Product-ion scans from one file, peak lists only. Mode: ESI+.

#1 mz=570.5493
225.2209, 39;
254.2840, 11;
272.2951, 32;
570.5486, 999

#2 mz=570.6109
225.2209, 999;
254.2840, 281;
272.2951, 830;
570.6042, 254

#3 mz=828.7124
273.2991, 123;
346.3343, 53;
569.5435, 751;
571.6161, 149;
572.5551, 999;
591.5229, 61

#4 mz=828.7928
225.2211, 39;
523.4741, 311;
570.5501, 999;
592.5305, 50

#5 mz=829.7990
225.2211, 39;
523.4741, 311;
570.5501, 999;
592.5305, 50

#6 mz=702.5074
184.0715, 999;
414.2753, 34

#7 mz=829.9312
225.2211, 53;
523.4741, 420;
569.5435, 38;
570.5501, 999;
572.5551, 56

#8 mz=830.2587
225.2211, 39;
523.4741, 311;
570.5501, 999;
592.5305, 50

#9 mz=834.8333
225.2211, 39;
523.4741, 311;
570.5501, 999;
592.5305, 50

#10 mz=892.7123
266.2556, 791;
834.7517, 999;
835.7350, 99

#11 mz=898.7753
834.7517, 999;
835.7350, 76

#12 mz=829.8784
225.2208, 33;
523.4739, 348;
549.4870, 35;
570.5500, 999;
592.5306, 55
